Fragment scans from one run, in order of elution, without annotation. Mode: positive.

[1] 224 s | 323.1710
164.0764 100
136.0804 37
124.0799 26
182.0874 11
165.0793 9
137.0846 4

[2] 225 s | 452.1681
176.0883 100
240.0886 93
452.1669 68
388.1671 60
389.1706 29
390.1676 26
449.2505 16
212.0561 13
205.1155 11
241.0874 11
267.1309 8
210.0653 7
450.2572 7
224.0548 7
193.0921 6
372.1710 6
136.0820 6
192.0840 6
177.0856 5
164.0746 5
438.1544 5
194.0954 5
196.0265 5
283.1242 5
391.1713 5
209.0830 4

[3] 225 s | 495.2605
495.2602 100
437.2539 34
493.3217 19
267.1309 12
251.1352 9
281.1470 9
209.0855 9
164.0794 8
295.1320 8
182.0851 7
295.1644 7
181.0562 6
295.0974 6
253.1519 6
237.1140 6
253.1136 5
283.1654 5
159.0976 5
249.0792 5
86.0981 5
235.1057 5
197.0908 5
153.0666 5
271.1302 5
265.1140 5
215.0625 4
279.1294 4
309.1423 4

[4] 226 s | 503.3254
133.0908 100
89.0627 98
177.1185 25
87.0475 7
90.0670 5
134.0940 5
175.1016 4

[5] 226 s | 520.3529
133.0906 100
89.0629 58
177.1185 34
503.3272 15
134.0947 5
131.0748 5
221.1480 5
87.0476 5

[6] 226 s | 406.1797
210.0953 100
182.0628 44
406.1796 43
211.0979 9
192.0839 5

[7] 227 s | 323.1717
164.0767 100
136.0807 36
124.0803 18
182.0878 10
165.0811 9

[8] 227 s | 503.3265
133.0908 100
89.0627 98
177.1186 21
87.0462 11
175.1042 8
90.0671 6
134.0928 6
131.0758 5
173.1376 4

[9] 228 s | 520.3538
133.0910 100
89.0628 68
177.1187 34
503.3250 17
103.0432 9
134.0933 7
131.0748 6
87.0475 6
90.0662 6
221.1480 5
175.1049 5
178.1210 4

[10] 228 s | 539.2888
539.2883 100
481.2815 16
482.2878 4
251.1340 1
267.1279 1
209.0860 1
295.1630 1
295.1238 1
283.1278 1

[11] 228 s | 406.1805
210.0959 100
406.1801 45
182.0629 41
194.1006 14
211.0995 10
183.0656 8
166.0672 5

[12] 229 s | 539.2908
539.2891 100
481.2811 17
482.2876 6
295.1277 4
295.1648 2
209.0900 2
251.1344 2
309.1398 1
267.1321 1
293.1433 1
291.1331 1
136.0813 1
341.1727 1
237.1169 1
223.1003 1
120.0865 1
279.1343 1
283.1304 1
249.1203 1
324.1651 1
277.1155 1
281.1487 1
537.3127 1
483.2878 1
323.1579 1
197.0836 1
164.0786 1
297.1534 1

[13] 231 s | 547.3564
133.0913 100
89.0632 82
177.1190 30
134.0953 8
87.0472 8
535.7851 5
90.0661 4
175.1032 4

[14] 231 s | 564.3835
133.0913 100
89.0632 63
177.1194 40
547.3547 14
221.1475 9
134.0947 7
548.3574 7
87.0478 6
178.1237 5
175.1029 5

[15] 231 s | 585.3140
583.3190 100
585.3142 51
525.3099 7

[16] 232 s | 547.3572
133.0914 100
89.0634 85
177.1204 29
87.0470 12
536.2819 12
535.7856 10
134.0974 9
536.7874 6
90.0654 6
337.2685 4
178.1206 4

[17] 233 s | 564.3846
133.0920 100
89.0631 59
177.1204 36
87.0473 16
547.3545 12
103.0436 11
323.1631 8
249.1235 7
131.0750 7
221.1467 6
267.1341 5
175.1069 5
134.0974 5
277.1150 4
307.1648 4
309.1881 4
548.3495 4

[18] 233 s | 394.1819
180.0848 100
198.0958 47
394.1817 33
152.0516 24
181.0872 9
260.1612 7

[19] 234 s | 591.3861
133.0919 100
89.0636 68
177.1200 34
134.0953 7
87.0475 6
131.0760 5
221.1484 5

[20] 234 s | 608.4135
133.0919 100
89.0635 61
177.1201 46
591.3859 20
221.1477 8
87.0478 7
608.4098 7
592.3896 7
134.0956 6
175.1044 5
265.1765 5
178.1242 4
131.0760 4

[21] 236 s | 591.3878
133.0919 100
89.0639 75
177.1206 33
267.1688 9
175.1042 8
87.0485 8
134.0962 7
221.1490 6
131.0764 5
90.0676 4

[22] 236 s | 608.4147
133.0920 100
89.0635 55
177.1210 43
591.3872 17
221.1478 10
592.3918 9
103.0432 8
134.0970 7
131.0770 6
608.4137 6
87.0474 5
175.1034 5
267.1676 4
178.1248 4

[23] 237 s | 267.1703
267.1698 100
249.1590 12
123.0866 3
209.0885 1
265.1575 1
119.0916 1
252.1707 1
193.0970 1
137.1033 1
250.1617 1
109.0699 1
131.0939 1
157.1116 1
110.0748 1
121.1069 1
106.0698 1
159.1249 1
133.1084 1
191.0768 1
151.0878 1
112.0262 1
251.1742 1

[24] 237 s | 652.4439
133.0922 100
89.0639 51
177.1210 50
635.4149 24
652.4420 12
221.1491 11
134.0959 7
175.1053 7
636.4212 7
131.0770 6
87.0480 6
265.1781 5
178.1240 5

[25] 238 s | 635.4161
133.0922 100
89.0638 59
177.1203 33
87.0479 7
134.0953 6
131.0761 6
175.1048 5
221.1486 5

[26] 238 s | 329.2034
89.0639 100
133.0925 59
177.1203 29
98.1006 23
84.0840 14
144.0819 13
301.1497 10
217.1082 8
142.0944 8
247.0966 7
283.1323 7
193.0728 7
203.0676 7
229.0850 7
211.0739 6
303.1544 6
287.1617 6
131.0759 6
175.0622 6
157.0231 6
167.0574 6
262.1327 6
134.0958 5
138.0710 5
229.1220 5
109.1076 5
123.0867 5
149.0427 5

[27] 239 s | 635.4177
133.0924 100
89.0640 69
177.1213 32
175.1045 7
131.0760 7
87.0481 5
134.0968 5
221.1490 5

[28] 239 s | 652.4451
133.0923 100
89.0639 58
177.1209 48
635.4167 21
221.1491 11
103.0438 10
652.4436 9
636.4222 8
134.0967 8
175.1045 7
131.0767 7
87.0481 7
309.2068 4
178.1246 4

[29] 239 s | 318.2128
246.1486 100
257.1779 78
247.1562 50
301.1691 39
231.1249 30
89.0632 29
152.0768 28
228.1386 21
164.0790 20
136.0833 20
227.1315 18
258.1816 16
256.1471 16
283.1570 15
213.1122 14
202.1336 14
302.1745 14
196.1069 13
73.0320 13
180.1096 12
120.0876 12
133.0950 12
150.0996 12
102.0720 11
241.1454 11
203.1252 11
242.1532 10
217.1085 10

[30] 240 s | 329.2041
89.0639 100
133.0937 50
255.1322 38
123.0886 34
191.1178 34
177.1231 25
193.0754 21
144.0882 20
161.1041 20
139.0797 20
97.0692 20
95.0912 19
110.0785 19
134.0988 19
109.1075 18
123.0539 18
237.1194 18
169.0900 17
229.0848 17
159.1238 17
211.0992 17
87.0491 17
98.0996 17
183.0736 17
79.0593 16
166.0949 16
137.1005 16
175.0599 16

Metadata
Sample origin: Homo sapiens
Acquired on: maXis
Run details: material: feces (swab extract); method: C18 RP-UHPLC, positive ESI, Bruker maXis Impact HD; extract: 90% ethanol, resuspended in 50% methanol
Study: feeding study
